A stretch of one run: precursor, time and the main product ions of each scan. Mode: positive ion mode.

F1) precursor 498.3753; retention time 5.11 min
strong (>30%): 236.1331 498.3751
medium (5-30%): 480.3641 237.1365 144.0782 481.3677

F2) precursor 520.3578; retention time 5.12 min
strong (>30%): 433.2863 184.0530
medium (5-30%): 434.2902 520.3577 417.2909 104.0789
weak (<5%): 418.2934 435.2926

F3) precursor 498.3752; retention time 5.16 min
strong (>30%): 236.1327 498.3748
medium (5-30%): 480.3634 237.1362 481.3673
weak (<5%): 337.2631 144.0770 495.3397

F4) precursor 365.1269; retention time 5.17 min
strong (>30%): 365.1263
weak (<5%): 243.0817 105.0052 111.0169 115.0486 163.0541 164.0567 129.0300 143.0464 244.0864 153.1033 101.0289 112.0211

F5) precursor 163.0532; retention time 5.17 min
strong (>30%): 105.0060 77.0074
medium (5-30%): 95.0198 106.0096

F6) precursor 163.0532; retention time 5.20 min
strong (>30%): 105.0061 77.0073
medium (5-30%): 95.0193 106.0097

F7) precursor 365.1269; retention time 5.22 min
strong (>30%): 365.1267
medium (5-30%): 243.0820 268.1668
weak (<5%): 105.0061 163.0536 253.1429 267.1612 269.1727 224.1392 193.0838 197.1155 157.0803 223.1303 109.0747 254.1461 226.1571 158.9786 147.0943 91.0232 143.0815 159.0935 183.0963 235.1347 97.0359 239.1269 171.0970 165.0629 106.0074

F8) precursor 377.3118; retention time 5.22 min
strong (>30%): 157.0786 377.3114 159.0942
medium (5-30%): 252.1717 251.1637 253.1777 183.0958 158.0824 211.1299 237.1476 171.0957 197.1128 199.1290 69.0371 83.0549 81.0395 225.1469 142.0530 107.0578 155.0623 149.1089 143.0609 109.0744 209.1142 185.1118 195.0976 169.0798 213.1446

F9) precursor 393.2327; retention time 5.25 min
strong (>30%): 154.9874 98.9558
medium (5-30%): 95.0568 109.0742 375.2957 81.0382
weak (<5%): 85.0708 155.9922 249.1499 391.2404 71.0530

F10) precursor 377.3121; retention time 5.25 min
strong (>30%): 157.0785 377.3118 159.0949 375.2965 251.1641 337.1922
medium (5-30%): 237.1481 252.1739 107.0575 83.0556 142.0489 183.0956 81.0398 375.2389 109.0728 69.0379 249.1496 197.1151 93.0403 171.0969 209.1123 211.1304 185.1099 250.1581 225.1464 173.1129 195.0968 159.0569

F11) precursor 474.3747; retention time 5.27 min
strong (>30%): 236.1330 474.3745
medium (5-30%): 456.3632 237.1363 144.0779
weak (<5%): 457.3673

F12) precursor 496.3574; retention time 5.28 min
strong (>30%): 409.2853
medium (5-30%): 410.2884 496.3557 393.2897 236.1329
weak (<5%): 394.2917

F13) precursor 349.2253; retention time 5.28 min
strong (>30%): 349.2246
medium (5-30%): 347.2079
weak (<5%): 157.0800 209.0943 109.0729 95.0539 149.1107 81.0369 148.9986 151.0081 347.2469 165.0486 181.0604 131.0591 145.0757 107.0569 93.0423 175.1276 179.0878 187.0562 123.0565 105.0435 153.1227 215.1583 236.1576 265.1230 347.1496 159.0968

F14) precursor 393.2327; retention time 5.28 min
strong (>30%): 154.9886 98.9560
medium (5-30%): 391.2372 95.0569 149.0007 391.2754 236.1391 83.0542 109.0728 81.0393 171.0959 221.1145 235.1317 97.0714 247.1325 173.0763 85.0708 191.0675 237.1441 173.1111 175.1290 225.1417 163.0504 121.0767 147.0164 375.2986 149.1083 251.1700

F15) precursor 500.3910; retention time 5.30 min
strong (>30%): 236.1329 500.3909
medium (5-30%): 237.1363 482.3798
weak (<5%): 144.0783

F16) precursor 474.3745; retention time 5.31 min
strong (>30%): 236.1327 474.3737
medium (5-30%): 456.3621 237.1363 144.0785 457.3682
weak (<5%): 145.0741 163.0843 315.2195 177.0688

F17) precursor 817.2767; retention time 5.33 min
strong (>30%): 309.0639
medium (5-30%): 310.0673 291.0525 399.1151 91.0247 703.1959
weak (<5%): 321.0642 400.1179

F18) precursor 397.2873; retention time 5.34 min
strong (>30%): 95.0564 109.0733 395.2677 81.0392 263.2222 121.0749 135.0947 119.0587 107.0581 133.0768 93.0410 147.0919 227.1799
medium (5-30%): 163.1251 123.0907 105.0413 149.1087 137.1090 245.2086 161.1104 91.0237 79.0227 177.1422 175.1284 228.1898 99.0534 96.0599 99.0164

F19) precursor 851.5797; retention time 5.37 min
strong (>30%): 437.2818 339.2798 154.9875
medium (5-30%): 265.2384 438.2849 419.2494 340.2820 263.2227 247.2267 172.9996 420.2530 266.2413
weak (<5%): 337.2643 439.2906 245.2098 397.2847

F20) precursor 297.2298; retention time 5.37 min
strong (>30%): 183.1175
medium (5-30%): 169.1372 95.0565 81.0392 109.0733 251.2214 107.0576 135.0918 121.0749 97.0728 93.0406 184.1207
weak (<5%): 141.1025 83.0546 125.0700 79.0235 113.0325 153.1033

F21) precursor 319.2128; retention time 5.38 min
strong (>30%): 319.2122
medium (5-30%): 107.0592 135.0934 131.0580 95.0566 173.1128 133.0775 135.0540 105.0408 109.0733 317.1977 149.0764 151.0142 233.0749 163.0894
weak (<5%): 119.0597 148.0994 251.1852 249.1514 287.1620 81.0412 145.0402 159.0903

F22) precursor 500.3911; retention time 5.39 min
strong (>30%): 236.1327 500.3907
medium (5-30%): 482.3798 237.1364
weak (<5%): 483.3813 144.0780 339.2792

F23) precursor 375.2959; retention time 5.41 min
strong (>30%): 375.2954 249.1475 250.1552 235.1317 251.1623
medium (5-30%): 209.1137 223.1305 157.0786 195.0972 211.1292 236.1371 197.1127 234.1236 221.1144 208.1072 222.1224 207.0976 210.1178 196.1028 252.1659 193.0808 183.0948 69.0373 181.0816 224.1335
weak (<5%): 155.0626 220.1061 95.0571

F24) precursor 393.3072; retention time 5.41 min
strong (>30%): 249.1479 375.2957 250.1549 251.1629 157.0783 235.1316 209.1142 195.0972 223.1305
medium (5-30%): 376.2994 234.1236 211.1293 207.0982 208.1050 221.1156 236.1371 197.1128 222.1212 252.1678 210.1196 175.0905 267.1600 183.0962 194.0891 196.1030 291.1971 193.0802 224.1343

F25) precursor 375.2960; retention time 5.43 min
strong (>30%): 249.1479 375.2954 250.1556 235.1316 251.1628 209.1141 223.1306 157.0787 195.0975
medium (5-30%): 207.0974 234.1236 249.0933 197.1134 211.1300 222.1221 208.1061 236.1370 221.1137 69.0380 210.1189 196.1044 193.0815 169.0785 183.0951 181.0798 182.0863 224.1338 252.1660

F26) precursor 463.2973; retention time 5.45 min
strong (>30%): 460.3946 463.2975 461.3977

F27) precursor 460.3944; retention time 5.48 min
strong (>30%): 460.3939
medium (5-30%): 339.2780 95.0557 133.0743 135.0946 107.0587 441.2907 145.0761 327.2199
weak (<5%): 83.0551 121.0389 194.9810 317.1636 131.0602 425.2977 163.1274 159.0949 93.0400 132.0744 179.0854 161.1089 458.3122 109.0735 129.0296 371.1743 173.0710 265.2355 357.2173

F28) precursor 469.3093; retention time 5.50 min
strong (>30%): 467.3074
medium (5-30%): 133.0605 469.3120 89.0299 283.1616
weak (<5%): 177.0913

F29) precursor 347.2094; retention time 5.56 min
strong (>30%): 347.2124 219.1166
medium (5-30%): 345.2277 153.0652 83.0558 148.9993 345.1858 97.0357 135.0922 147.0926 161.1104 119.0581 122.0772 187.1287 163.1245 123.0545 133.0774 163.0888 109.0384 169.0792

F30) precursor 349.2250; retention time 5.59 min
strong (>30%): 349.2245
medium (5-30%): 347.2429 95.0567 153.0637 219.1151 133.0788 149.0739 131.0592 69.0384 97.0702 241.1980 263.1172 81.0400
weak (<5%): 134.0760 135.0930 191.1209 130.9766 209.0953 311.1850

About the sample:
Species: Phylloporus arenicola
MS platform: impact HD
Setting: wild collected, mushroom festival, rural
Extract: methanol
Material: mushroom fruiting body tissue
Dataset: Mount Pisgah Mushrooms 2019 Samples
